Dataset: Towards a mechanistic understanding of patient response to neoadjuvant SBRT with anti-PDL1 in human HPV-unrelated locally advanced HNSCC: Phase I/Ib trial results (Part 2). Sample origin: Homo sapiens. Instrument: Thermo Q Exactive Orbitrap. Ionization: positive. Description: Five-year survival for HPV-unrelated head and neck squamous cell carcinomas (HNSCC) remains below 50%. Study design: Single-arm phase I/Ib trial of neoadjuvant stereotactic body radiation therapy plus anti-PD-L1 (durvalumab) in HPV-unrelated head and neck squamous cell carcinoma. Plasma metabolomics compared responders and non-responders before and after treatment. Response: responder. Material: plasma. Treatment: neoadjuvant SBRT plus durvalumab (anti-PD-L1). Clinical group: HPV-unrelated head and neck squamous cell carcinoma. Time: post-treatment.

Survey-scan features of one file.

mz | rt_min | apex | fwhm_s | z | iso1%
177.952 | 2.77 | 3.0e3 | 14 | - | -
790.573 | 2.77 | 2.9e3 | 7 | - | -
736.575 | 2.77 | 2.2e3 | 8 | - | -
182.962 | 2.77 | 1.9e3 | 3 | - | -
242.284 | 2.77 | 1.7e3 | 10 | - | -
741.528 | 2.77 | 1.6e3 | 2 | - | -
207.017 | 2.78 | 1.6e4 | 43 | - | -
811.664 | 2.78 | 1.3e4 | 29 | - | -
132.035 | 2.78 | 1.0e4 | 39 | - | -
482.404 | 2.78 | 1.0e4 | 5 | 1 | 29
438.378 | 2.78 | 1.0e4 | 9 | 1 | 30
399.308 | 2.78 | 5.8e3 | 8 | - | -
570.457 | 2.78 | 4.6e3 | 5 | - | -
455.295 | 2.78 | 4.0e3 | 6 | - | -
377.326 | 2.78 | 3.7e3 | 7 | - | -
400.764 | 2.78 | 3.5e3 | 9 | - | -
98.961 | 2.78 | 2.9e3 | 26 | - | -
311.255 | 2.78 | 2.4e3 | 3 | - | -
142.967 | 2.78 | 2.3e3 | 10 | - | -
527.434 | 2.78 | 2.3e3 | 5 | - | -
268.263 | 2.78 | 2.2e3 | 3 | - | -
195.123 | 2.78 | 2.1e3 | 6 | - | -
305.303 | 2.78 | 2.0e3 | 11 | - | -
98.984 | 2.78 | 1.8e3 | 12 | - | -
132.531 | 2.79 | 4.1e4 | 22 | - | -
133.033 | 2.79 | 4.2e3 | 2 | - | -
337.167 | 2.80 | 1.3e4 | 3 | - | -
339.162 | 2.80 | 7.7e3 | 2 | - | -
90.507 | 2.80 | 7.4e3 | 4 | - | -
554.175 | 2.80 | 4.3e3 | 2 | - | -
152.082 | 2.81 | 3.1e3 | 5 | - | -
135.066 | 2.81 | 1.7e3 | 6 | - | -
152.047 | 2.81 | 5.9e3 | 10 | - | -
238.003 | 2.81 | 3.2e3 | 12 | - | -
166.989 | 2.81 | 2.2e3 | 15 | - | -
184.069 | 2.81 | 2.1e3 | 7 | - | -
553.389 | 2.81 | 1.9e3 | 4 | - | -
185.983 | 2.82 | 3.7e4 | 39 | - | -
210.127 | 2.82 | 5.8e3 | 23 | - | -
476.274 | 2.82 | 4.2e3 | 6 | - | -
227.015 | 2.82 | 2.8e3 | 49 | - | -
799.668 | 2.82 | 2.5e3 | 7 | - | -
216.923 | 2.82 | 2.2e3 | 4 | - | -
237.020 | 2.82 | 2.1e3 | 6 | - | -
722.553 | 2.82 | 2.0e3 | 4 | - | -
171.978 | 2.82 | 1.8e3 | 4 | - | -
269.226 | 2.83 | 1.1e5 | 2 | 1 | 21
140.082 | 2.83 | 4.7e4 | 4 | - | -
157.988 | 2.83 | 1.0e4 | 38 | - | -
209.013 | 2.83 | 6.5e3 | 41 | - | -
98.071 | 2.83 | 5.7e3 | 4 | - | -
114.074 | 2.83 | 3.6e3 | 5 | - | -
187.126 | 2.83 | 2.4e3 | 15 | - | -
848.536 | 2.83 | 1.8e3 | 3 | - | -
202.996 | 2.83 | 1.7e3 | 2 | - | -
433.763 | 2.83 | 1.6e3 | 4 | - | -
209.018 | 2.83 | 1.4e3 | 14 | - | -
285.908 | 2.83 | 1.4e3 | 3 | - | -
760.584 | 2.84 | 2.5e5 | 28 | 1 | 43
786.600 | 2.84 | 1.4e5 | 28 | 1 | 41
784.584 | 2.84 | 1.4e5 | 28 | 1 | 47
810.600 | 2.84 | 1.2e5 | 25 | 1 | 51
139.988 | 2.84 | 8.3e4 | 73 | - | -
181.014 | 2.84 | 4.2e4 | 76 | - | -
141.983 | 2.84 | 3.1e4 | 43 | - | -
215.983 | 2.84 | 2.6e4 | 36 | - | -
468.308 | 2.84 | 2.4e4 | 5 | 1 | 24
140.986 | 2.84 | 2.2e4 | 41 | - | -
834.599 | 2.84 | 2.1e4 | 14 | 1 | 54
480.308 | 2.84 | 1.9e4 | 5 | 1 | 24
813.683 | 2.84 | 1.9e4 | 11 | - | -
454.292 | 2.84 | 1.8e4 | 7 | - | -
807.570 | 2.84 | 1.7e4 | 23 | - | -
183.010 | 2.84 | 1.7e4 | 76 | - | -
734.569 | 2.84 | 1.3e4 | 31 | - | -
227.010 | 2.84 | 1.3e4 | 31 | - | -
785.648 | 2.84 | 1.3e4 | 10 | - | -
772.584 | 2.84 | 9.4e3 | 30 | 1 | 44
218.978 | 2.84 | 8.3e3 | 31 | - | -
700.571 | 2.84 | 6.6e3 | 4 | 1 | 42
770.566 | 2.84 | 5.8e3 | 10 | - | -
490.290 | 2.84 | 4.8e3 | 6 | - | -
815.692 | 2.84 | 4.5e3 | 12 | - | -
531.407 | 2.84 | 4.5e3 | 4 | - | -
143.981 | 2.84 | 4.4e3 | 27 | - | -
797.083 | 2.84 | 4.2e3 | 17 | - | -
746.569 | 2.84 | 4.0e3 | 17 | 1 | 50
753.556 | 2.84 | 2.9e3 | 10 | - | -
174.128 | 2.84 | 2.5e3 | 12 | - | -
807.068 | 2.84 | 2.5e3 | 5 | - | -
631.803 | 2.84 | 1.9e3 | 7 | - | -
797.622 | 2.84 | 1.9e3 | 5 | - | -
114.016 | 2.84 | 1.9e3 | 12 | - | -
401.762 | 2.84 | 1.8e3 | 4 | - | -
248.170 | 2.84 | 1.5e3 | 5 | - | -
111.519 | 2.85 | 1.1e5 | 37 | 1 | 3
226.012 | 2.85 | 2.8e4 | 59 | - | -
216.981 | 2.85 | 2.2e4 | 33 | - | -
836.614 | 2.85 | 1.1e4 | 22 | - | -
84.057 | 2.85 | 9.4e3 | 2 | - | -
